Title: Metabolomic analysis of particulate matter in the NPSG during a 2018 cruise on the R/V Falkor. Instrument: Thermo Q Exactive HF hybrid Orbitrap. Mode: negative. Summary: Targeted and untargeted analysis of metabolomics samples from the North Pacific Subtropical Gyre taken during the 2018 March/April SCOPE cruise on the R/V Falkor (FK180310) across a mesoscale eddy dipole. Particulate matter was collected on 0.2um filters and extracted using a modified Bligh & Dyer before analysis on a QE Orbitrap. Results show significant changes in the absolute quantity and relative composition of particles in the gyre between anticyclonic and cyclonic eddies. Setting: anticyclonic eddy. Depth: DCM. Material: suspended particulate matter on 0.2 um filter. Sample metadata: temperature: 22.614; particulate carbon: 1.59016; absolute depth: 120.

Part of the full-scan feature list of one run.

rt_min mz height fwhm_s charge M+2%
20.89 496.836 6.8e5 42 - -
20.89 431.868 4.6e5 12 - -
20.91 168.961 2.9e5 51 - -
20.91 250.940 2.4e5 4 - -
20.91 60.974 2.1e5 13 - -
20.92 258.909 2.4e5 46 - -
20.94 450.842 7.0e5 43 - -
20.94 190.943 5.8e5 70 - -
20.94 674.802 3.6e5 9 - -
20.94 825.060 2.1e5 8 - -
20.95 523.820 5.3e5 38 - -
20.95 735.749 4.4e5 18 - -
20.95 704.764 2.4e5 19 - -
20.97 123.970 4.6e5 59 - -
20.98 323.899 3.4e5 13 - -
20.98 284.906 3.0e5 15 - -
20.98 716.758 2.7e5 10 - -
20.98 185.975 2.7e5 45 - -
20.98 652.817 2.7e5 47 - -
21.00 315.402 5.2e5 33 - -
21.00 138.940 5.2e5 24 - -
21.00 814.233 4.0e5 25 - -
21.00 629.783 3.1e5 20 - -
21.00 177.946 2.5e5 32 - -
21.00 76.987 2.0e5 10 - -
21.00 161.046 1.8e5 8 - -
21.01 728.262 2.9e5 17 - -
21.01 790.074 2.6e5 6 - -
21.02 410.867 6.8e5 14 - -
21.02 470.838 5.2e5 25 - -
21.02 402.372 4.4e5 12 - -
21.02 124.971 3.9e5 49 - -
21.02 409.854 3.5e5 15 - -
21.02 561.322 1.6e5 8 - -
21.04 140.965 7.0e5 16 - -
21.04 593.808 5.1e5 34 - -
21.04 760.086 4.8e5 21 - -
21.04 60.957 3.0e5 13 - -
21.04 207.953 2.8e5 9 - -
21.04 694.266 2.4e5 9 - -
21.05 60.869 6.3e5 23 - -
21.05 376.907 2.3e5 11 - -
21.05 96.008 2.2e5 20 - -
21.07 710.118 2.5e5 11 - -
21.07 747.420 1.8e5 6 3 -
21.08 61.017 5.2e5 11 - -
21.08 702.097 3.3e5 11 - -
21.08 675.277 3.3e5 28 2 -
21.08 90.009 2.8e5 11 - -
21.08 661.784 2.8e5 10 - -
21.08 284.898 2.6e5 14 - -
21.08 789.780 2.3e5 9 - -
21.08 458.832 1.9e5 9 - -
21.10 81.045 6.2e5 17 - -
21.10 97.040 4.2e5 20 - -
21.10 71.982 4.1e5 15 - -
21.10 182.931 3.2e5 36 - -
21.10 243.919 3.1e5 13 - -
21.10 111.019 2.5e5 24 - -
21.10 75.008 2.3e5 38 - -
21.10 93.033 2.3e5 19 - -
21.10 60.947 2.3e5 7 - -
21.10 288.896 2.1e5 5 - -
21.10 140.046 1.8e5 11 - -
21.11 462.868 3.1e5 51 - -
21.11 668.763 2.8e5 17 - -
21.11 241.922 1.8e5 4 - -
21.11 564.797 1.6e5 8 - -
21.13 641.282 3.5e5 10 2 -
21.13 702.793 2.8e5 11 - -
21.13 515.852 2.5e5 34 - -
21.13 258.909 2.4e5 6 - -
21.13 116.024 2.2e5 7 - -
21.14 65.997 6.5e5 32 - -
21.14 125.035 4.8e5 7 - -
21.14 123.055 4.8e5 18 - -
21.14 82.040 4.6e5 12 - -
21.14 817.397 4.5e5 4 - -
21.14 705.799 4.2e5 11 - -
21.14 99.019 4.2e5 8 - -
21.14 149.046 4.1e5 9 - -
21.14 108.019 4.0e5 22 - -
21.14 138.066 3.7e5 6 - -
21.14 803.405 3.3e5 9 3 -
21.14 747.789 3.1e5 14 - -
21.14 270.942 2.4e5 14 - -
21.14 323.899 2.4e5 6 - -
21.14 69.008 2.4e5 13 - -
21.14 781.247 2.4e5 8 - -
21.14 67.029 2.3e5 8 - -
21.14 177.077 2.1e5 6 - -
21.14 114.018 2.0e5 11 - -
21.14 94.003 1.7e5 8 - -
21.16 576.802 5.0e5 17 - -
21.16 717.446 4.5e5 13 - -
21.16 101.988 4.2e5 41 - -
21.16 227.340 3.4e5 26 - -
21.16 728.760 3.0e5 7 - -
21.16 788.088 2.6e5 9 - -
21.16 369.386 2.5e5 16 - -
21.16 87.044 2.0e5 5 - -
21.16 61.009 1.8e5 7 - -
21.17 768.738 6.9e5 4 - -
21.17 61.115 6.6e5 27 - -
21.17 822.754 4.8e5 22 - -
21.17 409.357 4.7e5 31 - -
21.17 694.766 3.9e5 16 - -
21.19 808.060 4.8e5 19 - -
21.19 356.375 3.3e5 21 - -
21.20 227.336 4.1e5 12 - -
21.22 473.860 2.2e5 5 - -
21.23 789.739 6.3e5 25 - -
21.23 402.941 1.7e5 10 - -
21.25 689.441 6.7e5 5 - -
21.25 602.803 5.4e5 30 - -
21.25 838.392 5.2e5 22 - -
21.25 343.897 3.7e5 22 - -
21.25 761.750 3.6e5 37 - -
21.25 811.762 3.6e5 11 - -
21.26 60.870 7.0e5 5 - -
21.26 676.111 6.2e5 10 - -
21.26 574.820 5.6e5 34 - -
21.26 878.209 4.6e5 17 2 -
21.26 830.051 4.5e5 16 - -
21.26 727.251 4.2e5 8 - -
21.26 387.879 3.9e5 7 - -
21.26 648.453 3.4e5 17 - -
21.26 747.089 3.1e5 4 3 -
21.26 716.757 2.8e5 9 - -
21.26 561.321 2.2e5 8 - -
21.27 277.925 6.4e5 34 - -
21.27 667.285 3.7e5 15 - -
21.27 60.957 3.1e5 26 - -
21.27 61.027 2.4e5 13 - -
21.27 112.984 2.3e5 10 - -
21.27 752.078 1.7e5 17 - -
21.29 149.046 3.8e5 16 - -
21.29 774.748 3.6e5 16 - -
21.29 507.334 3.1e5 14 - -
21.29 750.262 2.3e5 11 - -
21.29 255.233 2.1e5 9 - -
21.30 768.083 5.7e5 8 - -
21.30 817.397 5.7e5 16 - -
21.30 569.315 5.4e5 21 - -
21.30 629.783 4.9e5 11 - -
21.30 204.970 4.1e5 32 - -
21.30 651.783 3.8e5 10 - -
21.30 800.771 3.7e5 6 - -
21.30 293.920 3.3e5 13 - -
21.30 773.249 1.9e5 7 - -
21.32 315.902 5.0e5 14 - -
21.32 825.060 4.4e5 18 - -
21.32 697.441 4.1e5 14 - -
21.32 124.050 4.1e5 16 - -
21.32 500.824 3.8e5 28 - -
21.32 125.035 3.6e5 8 - -
21.32 177.946 2.9e5 16 - -
21.32 81.014 2.9e5 17 - -
21.32 138.066 2.6e5 17 - -
21.32 134.972 2.2e5 16 - -
21.33 527.330 6.2e5 22 2 -
21.33 160.949 4.7e5 18 - -
21.33 717.445 3.7e5 14 - -
21.33 248.927 2.5e5 5 - -
21.33 146.071 1.9e5 10 - -
21.33 359.892 1.8e5 9 - -
21.35 655.788 6.6e5 32 - -
21.35 646.790 6.5e5 23 - -
21.35 694.767 5.9e5 5 - -
21.35 641.281 3.3e5 16 - -
21.35 376.907 2.6e5 23 - -
21.35 735.748 2.4e5 4 - -
21.35 342.883 1.9e5 7 - -
21.36 82.029 6.3e5 19 - -
21.36 246.942 4.5e5 38 - -
21.36 97.040 3.1e5 15 - -
21.36 817.730 2.3e5 7 - -
21.38 148.051 6.8e5 19 - -
21.38 119.024 3.5e5 8 - -
21.38 60.947 2.9e5 8 - -
21.38 81.990 2.5e5 21 - -
21.38 227.947 2.3e5 18 - -
21.38 160.051 2.2e5 16 - -
21.38 164.046 1.8e5 16 - -
21.39 105.045 6.7e5 16 - -
21.39 120.056 6.0e5 11 - -
21.39 131.035 4.5e5 11 - -
21.39 124.982 4.3e5 42 - -
21.39 794.730 4.1e5 13 - -
21.39 760.093 3.7e5 8 - -
21.39 162.066 3.4e5 13 - -
21.39 243.919 3.4e5 7 - -
21.39 116.024 3.2e5 5 - -
21.39 93.008 2.9e5 5 - -
21.39 90.008 2.6e5 6 - -
21.41 719.430 6.4e5 21 - -
21.41 508.849 6.2e5 7 - -
21.41 381.880 5.6e5 18 - -
21.41 705.799 5.2e5 9 - -
21.41 133.051 4.8e5 13 - -
